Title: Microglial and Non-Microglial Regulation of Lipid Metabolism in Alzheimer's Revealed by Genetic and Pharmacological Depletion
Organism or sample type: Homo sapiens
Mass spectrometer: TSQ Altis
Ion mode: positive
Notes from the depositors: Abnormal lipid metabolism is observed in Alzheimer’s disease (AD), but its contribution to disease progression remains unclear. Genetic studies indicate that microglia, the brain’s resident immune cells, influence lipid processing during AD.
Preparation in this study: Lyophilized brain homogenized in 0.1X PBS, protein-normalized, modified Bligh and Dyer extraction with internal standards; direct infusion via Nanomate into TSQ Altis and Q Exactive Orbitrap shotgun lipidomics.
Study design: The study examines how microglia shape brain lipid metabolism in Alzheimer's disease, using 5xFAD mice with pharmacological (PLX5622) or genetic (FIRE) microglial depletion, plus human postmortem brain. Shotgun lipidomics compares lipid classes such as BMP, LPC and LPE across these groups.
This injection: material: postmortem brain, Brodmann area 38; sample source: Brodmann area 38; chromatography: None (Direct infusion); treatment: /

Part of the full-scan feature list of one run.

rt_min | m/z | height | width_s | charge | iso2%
0.03 | 364.2 | 3.5e5 | 3 | - | -
0.04 | 284.0 | 3.5e6 | 3 | - | -
0.05 | 291.1 | 8.2e5 | 3 | - | -
0.05 | 433.2 | 7.5e5 | 3 | - | -
0.05 | 446.2 | 4.4e5 | 4 | - | -
0.07 | 542.3 | 4.0e5 | 4 | - | -
0.08 | 515.3 | 5.7e5 | 4 | - | -
0.08 | 419.2 | 5.0e5 | 5 | - | -
0.08 | 208.0 | 2.7e5 | 3 | - | -
0.08 | 509.5 | 7.7e4 | 8 | - | -
0.09 | 378.2 | 4.6e5 | 3 | - | -
0.09 | 450.2 | 3.2e5 | 3 | - | -
0.09 | 566.0 | 1.1e5 | 4 | - | -
0.11 | 322.1 | 1.2e6 | 3 | - | -
0.11 | 323.1 | 5.7e5 | 3 | - | -
0.11 | 302.1 | 5.7e5 | 3 | - | -
0.11 | 572.1 | 8.5e4 | 6 | - | -
0.12 | 353.1 | 2.2e6 | 3 | 1 | -
0.12 | 580.2 | 7.7e5 | 5 | - | -
0.12 | 528.6 | 2.0e5 | 4 | - | -
0.12 | 453.9 | 6.0e4 | 6 | - | -
0.13 | 345.1 | 4.6e5 | 3 | - | -
0.13 | 533.2 | 3.4e5 | 3 | - | -
0.13 | 346.1 | 2.2e5 | 3 | - | -
0.15 | 246.1 | 1.8e6 | 3 | - | -
0.15 | 375.1 | 8.7e5 | 3 | 1 | -
0.15 | 244.0 | 8.2e5 | 3 | - | -
0.15 | 453.2 | 5.2e5 | 3 | - | -
0.15 | 485.3 | 5.1e5 | 3 | - | -
0.15 | 578.4 | 3.2e5 | 3 | - | -
0.15 | 486.2 | 3.2e5 | 2 | - | -
0.15 | 248.0 | 2.0e5 | 4 | - | -
0.16 | 212.1 | 1.4e6 | 3 | - | -
0.16 | 408.2 | 4.3e5 | 3 | - | -
0.16 | 536.2 | 2.6e5 | 5 | - | -
0.16 | 544.1 | 1.4e5 | 7 | - | -
0.16 | 475.9 | 5.4e4 | 6 | - | -
0.17 | 400.2 | 6.7e5 | 3 | - | -
0.17 | 336.1 | 5.4e5 | 3 | - | -
0.17 | 477.2 | 4.6e5 | 4 | - | -
0.17 | 521.3 | 4.2e5 | 3 | - | -
0.17 | 395.2 | 3.5e5 | 3 | - | -
0.17 | 525.3 | 3.4e5 | 3 | - | -
0.17 | 401.2 | 3.1e5 | 3 | - | -
0.17 | 461.1 | 2.4e5 | 5 | - | -
0.17 | 358.2 | 2.0e5 | 3 | - | -
0.17 | 392.1 | 1.7e5 | 3 | - | -
0.17 | 593.0 | 1.0e5 | 7 | - | -
0.17 | 554.9 | 7.1e4 | 6 | - | -
0.19 | 437.2 | 6.4e5 | 3 | - | -
0.19 | 498.2 | 5.0e5 | 3 | 1 | -
0.19 | 356.1 | 3.7e5 | 3 | - | -
0.19 | 438.2 | 3.3e5 | 5 | - | -
0.19 | 272.1 | 2.8e5 | 3 | - | -
0.19 | 390.3 | 2.1e5 | 3 | - | -
0.19 | 238.1 | 1.7e5 | 3 | - | -
0.20 | 439.3 | 1.3e6 | 3 | 1 | -
0.20 | 546.3 | 1.2e6 | 3 | - | -
0.20 | 206.0 | 1.0e6 | 3 | - | -
0.20 | 309.1 | 9.7e5 | 3 | - | -
0.20 | 247.1 | 7.9e5 | 3 | - | -
0.20 | 266.1 | 4.2e5 | 3 | - | -
0.20 | 440.2 | 3.5e5 | 6 | - | -
0.20 | 586.2 | 2.8e5 | 5 | - | -
0.20 | 248.0 | 2.7e5 | 3 | - | -
0.20 | 419.2 | 2.3e5 | 3 | - | -
0.20 | 514.9 | 9.5e4 | 10 | - | -
0.20 | 464.5 | 3.8e4 | 6 | - | -
0.20 | 599.7 | 2.6e4 | 6 | - | -
0.21 | 381.3 | 8.4e5 | 3 | 1 | -
0.21 | 485.3 | 8.0e5 | 4 | 1 | -
0.21 | 258.2 | 7.3e5 | 3 | - | -
0.21 | 562.4 | 4.3e5 | 4 | - | -
0.21 | 361.2 | 4.0e5 | 3 | - | -
0.21 | 383.1 | 3.0e5 | 3 | - | -
0.21 | 563.4 | 2.8e5 | 3 | - | -
0.21 | 484.3 | 2.1e5 | 3 | - | -
0.21 | 543.1 | 1.6e5 | 13 | - | -
0.21 | 569.9 | 1.1e5 | 7 | - | -
0.21 | 498.9 | 6.9e4 | 11 | - | -
0.23 | 251.1 | 1.3e6 | 3 | - | -
0.23 | 385.2 | 1.1e6 | 3 | - | -
0.23 | 317.1 | 6.3e5 | 3 | - | -
0.23 | 540.3 | 6.3e5 | 4 | - | -
0.23 | 541.3 | 5.6e5 | 3 | - | -
0.23 | 250.1 | 4.8e5 | 3 | - | -
0.23 | 453.2 | 4.3e5 | 3 | - | -
0.23 | 469.3 | 4.2e5 | 3 | - | -
0.23 | 470.2 | 4.2e5 | 3 | - | -
0.23 | 500.2 | 3.8e5 | 4 | - | -
0.23 | 375.2 | 3.6e5 | 3 | - | -
0.23 | 471.2 | 3.0e5 | 3 | - | -
0.23 | 362.1 | 2.5e5 | 2 | - | -
0.23 | 595.7 | 1.8e5 | 8 | - | -
0.23 | 411.1 | 1.4e5 | 3 | - | -
0.24 | 339.1 | 1.1e6 | 3 | 1 | -
0.24 | 466.3 | 6.6e5 | 3 | 1 | -
0.24 | 237.1 | 6.2e5 | 3 | 1 | -
0.24 | 457.2 | 6.0e5 | 3 | - | -
0.24 | 456.3 | 5.1e5 | 3 | - | -
0.24 | 539.4 | 4.9e5 | 3 | - | -
0.24 | 347.3 | 2.8e5 | 3 | - | -
0.24 | 424.3 | 2.0e5 | 4 | - | -
0.24 | 467.9 | 1.3e5 | 6 | - | -
0.25 | 366.2 | 1.3e6 | 3 | - | -
0.25 | 367.1 | 1.1e6 | 2 | - | -
0.25 | 510.3 | 6.7e5 | 3 | - | -
0.25 | 511.3 | 5.6e5 | 3 | - | -
0.25 | 573.3 | 3.8e5 | 4 | - | -
0.25 | 256.1 | 3.3e5 | 3 | - | -
0.25 | 430.2 | 3.1e5 | 6 | - | -
0.25 | 425.2 | 2.7e5 | 3 | - | -
0.25 | 345.2 | 2.6e5 | 3 | - | -
0.25 | 477.2 | 2.2e5 | 5 | - | -
0.25 | 464.2 | 1.9e5 | 4 | - | -
0.25 | 408.3 | 1.6e5 | 3 | - | -
0.25 | 346.1 | 1.5e5 | 6 | - | -
0.25 | 550.0 | 8.0e4 | 5 | - | -
0.27 | 331.2 | 8.1e5 | 3 | - | -
0.27 | 528.3 | 4.3e5 | 5 | - | -
0.27 | 332.2 | 3.9e5 | 3 | - | -
0.27 | 420.2 | 3.4e5 | 3 | - | -
0.27 | 389.1 | 1.9e5 | 4 | - | -
0.27 | 579.3 | 1.8e5 | 6 | - | -
0.27 | 453.5 | 4.1e4 | 5 | - | -
0.28 | 355.1 | 7.2e5 | 3 | - | -
0.28 | 230.1 | 6.0e5 | 3 | - | -
0.28 | 455.2 | 3.5e5 | 3 | - | -
0.28 | 434.2 | 3.3e5 | 3 | - | -
0.28 | 576.2 | 3.3e5 | 4 | - | -
0.28 | 318.1 | 3.1e5 | 3 | - | -
0.28 | 354.2 | 3.1e5 | 3 | - | -
0.28 | 594.3 | 2.9e5 | 5 | - | -
0.28 | 418.3 | 2.8e5 | 3 | - | -
0.28 | 514.3 | 2.7e5 | 4 | - | -
0.28 | 570.4 | 2.6e5 | 3 | - | -
0.28 | 460.3 | 2.6e5 | 3 | - | -
0.28 | 310.1 | 2.3e5 | 3 | - | -
0.28 | 515.3 | 1.7e5 | 6 | - | -
0.28 | 461.1 | 1.6e5 | 3 | - | -
0.28 | 593.3 | 1.5e5 | 14 | - | -
0.28 | 392.4 | 6.6e4 | 6 | - | -
0.28 | 536.8 | 5.5e4 | 14 | - | -
0.28 | 462.8 | 3.8e4 | 4 | - | -
0.29 | 301.1 | 1.2e6 | 3 | - | -
0.29 | 211.0 | 8.9e5 | 3 | - | -
0.29 | 416.3 | 7.2e5 | 3 | - | -
0.29 | 522.3 | 7.0e5 | 3 | - | -
0.29 | 521.3 | 6.1e5 | 5 | - | -
0.29 | 329.1 | 5.0e5 | 4 | - | -
0.29 | 568.4 | 4.4e5 | 4 | - | -
0.29 | 278.2 | 4.2e5 | 6 | - | -
0.29 | 417.2 | 3.8e5 | 3 | - | -
0.29 | 361.1 | 3.0e5 | 3 | - | -
0.29 | 330.1 | 2.0e5 | 3 | - | -
0.29 | 386.2 | 1.8e5 | 3 | - | -
0.29 | 517.6 | 7.5e4 | 11 | - | -
0.29 | 475.8 | 5.8e4 | 4 | - | -
0.29 | 412.3 | 4.1e4 | 8 | - | -
0.31 | 402.3 | 1.3e6 | 4 | 1 | -
0.31 | 237.0 | 1.2e6 | 3 | - | -
0.31 | 485.2 | 8.1e5 | 3 | 1 | -
0.31 | 357.1 | 8.0e5 | 3 | 1 | -
0.31 | 323.1 | 5.3e5 | 3 | - | -
0.31 | 484.3 | 5.1e5 | 2 | - | -
0.31 | 236.2 | 5.0e5 | 3 | - | -
0.31 | 556.2 | 4.2e5 | 3 | - | -
0.31 | 538.3 | 3.3e5 | 5 | - | -
0.31 | 356.2 | 3.1e5 | 3 | - | -
0.31 | 555.3 | 3.1e5 | 3 | - | -
0.31 | 344.2 | 1.5e5 | 3 | - | -
0.31 | 401.2 | 1.4e5 | 3 | - | -
0.31 | 582.6 | 9.1e4 | 6 | - | -
0.32 | 442.3 | 9.1e5 | 3 | 1 | 12
0.32 | 363.1 | 9.0e5 | 3 | 1 | -
0.32 | 288.1 | 6.4e5 | 3 | - | -
0.32 | 287.1 | 5.0e5 | 3 | - | -
0.32 | 574.3 | 4.1e5 | 3 | - | -
0.32 | 441.3 | 3.6e5 | 4 | - | -
0.32 | 457.2 | 3.3e5 | 3 | - | -
0.32 | 533.2 | 3.0e5 | 4 | - | -
0.32 | 500.3 | 2.3e5 | 5 | - | -
0.32 | 532.8 | 7.9e4 | 5 | - | -
0.33 | 335.1 | 1.8e6 | 3 | 1 | -
0.33 | 458.2 | 6.2e5 | 3 | 1 | -
0.33 | 253.2 | 5.9e5 | 3 | - | -
0.33 | 404.2 | 4.7e5 | 3 | - | -
0.33 | 455.2 | 4.0e5 | 3 | - | -
0.33 | 477.2 | 3.4e5 | 6 | - | -
0.33 | 315.1 | 3.1e5 | 6 | - | -
0.33 | 504.2 | 2.6e5 | 4 | - | -
0.33 | 454.4 | 1.8e5 | 5 | - | -
0.33 | 382.1 | 4.7e4 | 6 | - | -
0.35 | 473.2 | 8.3e5 | 3 | - | -
0.35 | 341.1 | 6.5e5 | 3 | - | -
0.35 | 220.1 | 5.3e5 | 5 | - | -
0.35 | 548.4 | 4.7e5 | 3 | - | -
0.35 | 387.2 | 4.4e5 | 3 | - | -
0.35 | 388.2 | 4.1e5 | 5 | - | -
0.35 | 298.1 | 3.8e5 | 3 | - | -
0.35 | 408.1 | 3.6e5 | 3 | - | -
0.35 | 462.3 | 1.5e5 | 3 | - | -
0.35 | 310.1 | 1.4e5 | 3 | - | -
0.36 | 423.2 | 1.2e6 | 3 | - | -
0.36 | 212.1 | 4.9e5 | 3 | - | -
0.36 | 314.1 | 4.7e5 | 3 | - | -
0.36 | 530.3 | 4.1e5 | 5 | - | -
0.36 | 338.1 | 4.0e5 | 8 | - | -
0.36 | 209.1 | 3.8e5 | 6 | - | -
0.36 | 480.2 | 3.8e5 | 3 | - | -
0.36 | 470.2 | 2.5e5 | 3 | - | -
0.36 | 518.3 | 2.3e5 | 3 | - | -
0.36 | 422.3 | 1.7e5 | 3 | - | -
0.36 | 210.0 | 1.4e5 | 4 | - | -
0.36 | 533.7 | 1.0e5 | 6 | - | -
0.36 | 418.1 | 6.0e4 | 3 | - | -
0.36 | 493.0 | 5.0e4 | 7 | - | -
0.36 | 489.6 | 4.5e4 | 10 | - | -
0.37 | 269.1 | 1.3e6 | 3 | 1 | -
0.37 | 339.2 | 1.2e6 | 3 | - | -
0.37 | 432.2 | 8.6e5 | 6 | 1 | 19
0.37 | 468.3 | 6.5e5 | 3 | 1 | -
0.37 | 291.1 | 5.0e5 | 3 | - | -
0.37 | 200.2 | 4.9e5 | 3 | - | -
0.37 | 469.1 | 4.7e5 | 3 | - | -
0.37 | 232.1 | 3.9e5 | 4 | - | -
0.37 | 577.3 | 3.6e5 | 3 | - | -
0.37 | 394.2 | 3.1e5 | 3 | - | -
0.37 | 380.2 | 2.9e5 | 3 | - | -
0.37 | 481.2 | 2.6e5 | 3 | - | -
0.37 | 358.3 | 2.4e5 | 3 | - | -
0.37 | 359.1 | 2.1e5 | 3 | - | -
0.37 | 290.3 | 1.4e5 | 3 | - | -
0.37 | 572.9 | 1.2e5 | 6 | - | -
0.37 | 431.6 | 9.0e4 | 5 | - | -
0.39 | 227.1 | 1.0e6 | 3 | - | -
0.39 | 441.3 | 8.8e5 | 3 | 1 | -
0.39 | 230.1 | 6.4e5 | 3 | - | -
0.39 | 317.1 | 6.4e5 | 3 | - | -
0.39 | 389.1 | 6.0e5 | 4 | 1 | -
0.39 | 502.2 | 5.5e5 | 3 | - | -
0.39 | 455.4 | 5.3e5 | 2 | - | -
0.39 | 228.1 | 5.2e5 | 3 | - | -
0.39 | 391.2 | 4.7e5 | 3 | - | -
0.39 | 512.3 | 4.2e5 | 5 | - | -
0.39 | 590.3 | 4.2e5 | 3 | - | -
0.39 | 576.5 | 3.5e5 | 5 | - | -
0.39 | 557.4 | 1.4e5 | 17 | - | -
0.39 | 316.2 | 1.2e5 | 4 | - | -
0.39 | 516.6 | 7.7e4 | 15 | - | -
0.39 | 447.1 | 7.6e4 | 14 | - | -
0.40 | 255.0 | 7.8e5 | 3 | - | -
0.40 | 325.2 | 5.9e5 | 3 | - | -
0.40 | 413.3 | 4.9e5 | 3 | - | -
0.40 | 427.3 | 4.7e5 | 3 | - | -
0.40 | 254.2 | 4.5e5 | 3 | - | -
0.40 | 521.2 | 4.5e5 | 4 | - | -
0.40 | 580.3 | 4.4e5 | 3 | - | -
0.40 | 326.1 | 3.9e5 | 3 | - | -
0.40 | 362.2 | 3.3e5 | 4 | - | -
0.40 | 328.1 | 2.9e5 | 3 | - | -
0.40 | 465.1 | 2.6e5 | 3 | - | -
0.40 | 414.2 | 2.3e5 | 3 | - | -
0.40 | 464.3 | 2.2e5 | 3 | - | -
0.40 | 216.0 | 2.0e5 | 3 | - | -
0.40 | 505.3 | 1.7e5 | 3 | - | -
0.40 | 463.2 | 1.5e5 | 3 | - | -
0.40 | 466.8 | 7.2e4 | 7 | - | -
0.41 | 249.1 | 9.5e5 | 3 | 1 | -
0.41 | 447.3 | 6.0e5 | 6 | - | -
0.41 | 448.2 | 5.8e5 | 3 | - | -
0.41 | 353.2 | 5.6e5 | 6 | 1 | -
0.41 | 449.2 | 5.5e5 | 3 | 1 | -
0.41 | 583.3 | 3.8e5 | 3 | - | -
0.41 | 293.1 | 3.6e5 | 3 | - | -
0.41 | 379.2 | 3.4e5 | 8 | - | -
0.41 | 368.2 | 3.2e5 | 3 | - | -
0.41 | 378.2 | 2.4e5 | 6 | - | -
0.41 | 292.1 | 2.3e5 | 3 | - | -
0.41 | 507.4 | 1.8e5 | 5 | - | -
0.41 | 455.0 | 4.2e4 | 6 | - | -
0.43 | 295.1 | 1.2e6 | 3 | - | -
0.43 | 311.1 | 1.0e6 | 3 | - | -
0.43 | 212.0 | 5.4e5 | 3 | - | -
0.43 | 341.2 | 5.4e5 | 2 | 1 | -
0.43 | 524.3 | 4.1e5 | 4 | - | -
0.43 | 501.2 | 3.9e5 | 3 | - | -
0.43 | 290.1 | 3.8e5 | 3 | - | -
0.43 | 419.3 | 3.7e5 | 4 | - | -
0.43 | 291.1 | 3.3e5 | 3 | - | -
0.43 | 475.4 | 3.0e5 | 4 | 1 | -
0.43 | 564.3 | 2.6e5 | 6 | - | -
0.43 | 289.1 | 2.5e5 | 6 | - | -
0.43 | 453.3 | 1.7e5 | 3 | - | -
0.43 | 533.3 | 1.6e5 | 4 | - | -
0.43 | 222.1 | 1.6e5 | 3 | - | -
0.43 | 452.3 | 1.4e5 | 4 | - | -
0.43 | 584.7 | 9.6e4 | 5 | - | -
0.44 | 335.1 | 1.6e6 | 3 | 1 | -
0.44 | 351.1 | 6.6e5 | 3 | - | -
0.44 | 381.1 | 5.1e5 | 3 | - | -
0.44 | 525.3 | 3.4e5 | 3 | - | -
0.44 | 456.3 | 3.2e5 | 6 | - | -
0.44 | 302.1 | 3.2e5 | 3 | - | -
0.44 | 596.2 | 3.2e5 | 3 | - | -
0.44 | 444.2 | 3.1e5 | 3 | - | -
0.44 | 388.2 | 2.5e5 | 3 | - | -
0.44 | 585.3 | 2.2e5 | 6 | - | -
0.44 | 278.1 | 1.7e5 | 3 | - | -
0.44 | 334.2 | 1.5e5 | 3 | - | -
0.45 | 327.1 | 1.3e6 | 5 | - | -
0.45 | 267.1 | 1.1e6 | 3 | - | -
0.45 | 300.1 | 5.7e5 | 3 | - | -
0.45 | 228.1 | 5.6e5 | 4 | - | -
0.45 | 473.2 | 4.7e5 | 2 | 1 | -
0.45 | 391.2 | 4.6e5 | 3 | 1 | -
0.45 | 445.2 | 4.6e5 | 3 | - | -
0.45 | 494.2 | 3.8e5 | 6 | - | -
0.45 | 553.3 | 3.6e5 | 6 | - | -
0.45 | 536.3 | 3.0e5 | 3 | - | -
0.45 | 459.3 | 2.6e5 | 3 | - | -
0.45 | 588.5 | 2.2e5 | 10 | - | -
0.45 | 597.4 | 2.1e5 | 4 | - | -
0.45 | 566.0 | 9.7e4 | 6 | - | -
0.45 | 475.9 | 6.8e4 | 4 | - | -
0.47 | 249.1 | 8.9e5 | 3 | - | -
0.47 | 472.3 | 6.4e5 | 3 | - | -
0.47 | 323.1 | 5.7e5 | 3 | - | -
0.47 | 274.1 | 5.2e5 | 3 | - | -
0.47 | 234.0 | 3.0e5 | 3 | - | -
0.47 | 395.1 | 2.9e5 | 4 | - | -
0.47 | 428.3 | 2.6e5 | 4 | - | -
0.47 | 535.2 | 2.3e5 | 6 | - | -
0.47 | 386.2 | 2.1e5 | 5 | - | -
0.47 | 539.8 | 1.6e5 | 5 | - | -
0.47 | 345.1 | 1.3e5 | 10 | 1 | -
0.47 | 499.3 | 1.3e5 | 5 | - | -
0.47 | 498.6 | 1.0e5 | 6 | - | -
0.47 | 532.5 | 8.9e4 | 8 | - | -
0.47 | 491.9 | 4.4e4 | 9 | - | -
0.47 | 484.6 | 4.3e4 | 6 | - | -
0.48 | 265.1 | 1.0e6 | 3 | - | -
0.48 | 426.2 | 6.9e5 | 3 | - | -
0.48 | 326.2 | 4.8e5 | 3 | - | -
0.48 | 287.1 | 4.2e5 | 5 | - | -
0.48 | 505.3 | 4.2e5 | 3 | 1 | -
0.48 | 385.2 | 3.7e5 | 3 | - | -
0.48 | 574.2 | 3.5e5 | 3 | - | -
0.48 | 409.2 | 3.4e5 | 3 | 1 | -
0.48 | 560.3 | 3.1e5 | 3 | - | -
0.48 | 443.2 | 2.6e5 | 3 | - | -
0.48 | 442.2 | 2.1e5 | 3 | - | -
0.48 | 288.1 | 1.5e5 | 3 | - | -
0.48 | 454.2 | 1.3e5 | 4 | - | -
0.48 | 453.3 | 1.3e5 | 4 | - | -
0.48 | 538.9 | 1.1e5 | 5 | - | -
0.48 | 513.5 | 8.4e4 | 4 | - | -
0.49 | 273.0 | 8.5e5 | 5 | - | -
0.49 | 284.1 | 8.1e5 | 3 | - | -
0.49 | 360.2 | 7.5e5 | 3 | - | -
0.49 | 253.1 | 5.6e5 | 3 | - | -
0.49 | 550.3 | 4.6e5 | 3 | - | -
0.49 | 493.3 | 4.5e5 | 5 | - | -
0.49 | 411.2 | 4.3e5 | 4 | - | -
0.49 | 361.1 | 3.3e5 | 3 | - | -
0.49 | 551.2 | 2.8e5 | 4 | - | -
0.49 | 562.3 | 2.8e5 | 3 | - | -
0.49 | 448.2 | 2.5e5 | 3 | - | -
0.49 | 359.3 | 2.4e5 | 4 | - | -
0.49 | 481.2 | 2.3e5 | 5 | - | -
0.49 | 561.4 | 2.1e5 | 4 | - | -
0.49 | 208.0 | 1.3e5 | 3 | - | -
0.49 | 587.0 | 9.4e4 | 7 | - | -
0.49 | 492.3 | 8.9e4 | 6 | - | -
0.49 | 395.5 | 3.5e4 | 12 | - | -
0.51 | 311.1 | 1.4e6 | 3 | 1 | -
0.51 | 221.0 | 6.9e5 | 3 | - | -
0.51 | 423.4 | 6.7e5 | 2 | 1 | -
0.51 | 269.1 | 6.1e5 | 3 | - | -
0.51 | 383.3 | 5.8e5 | 3 | - | -
0.51 | 246.1 | 5.3e5 | 4 | - | -
0.51 | 402.3 | 5.2e5 | 4 | 1 | -
0.51 | 582.4 | 4.7e5 | 6 | - | -
0.51 | 471.3 | 4.5e5 | 4 | - | -
0.51 | 500.3 | 3.4e5 | 3 | - | -
0.51 | 220.1 | 3.1e5 | 3 | - | -
0.51 | 344.2 | 2.7e5 | 4 | - | -
0.51 | 571.2 | 2.5e5 | 6 | - | -
0.51 | 419.2 | 2.3e5 | 3 | - | -
0.51 | 437.2 | 2.2e5 | 3 | - | -
0.52 | 239.1 | 1.6e6 | 4 | 1 | -
0.52 | 335.1 | 1.3e6 | 3 | - | -
0.52 | 341.2 | 6.7e5 | 4 | 1 | -
0.52 | 516.3 | 5.8e5 | 4 | 1 | -
0.52 | 255.0 | 5.3e5 | 3 | - | -
0.52 | 413.2 | 5.3e5 | 3 | - | -
0.52 | 415.1 | 4.1e5 | 3 | - | -
0.52 | 414.3 | 4.0e5 | 3 | - | -
0.52 | 464.2 | 3.7e5 | 3 | - | -
0.52 | 463.3 | 3.6e5 | 3 | - | -
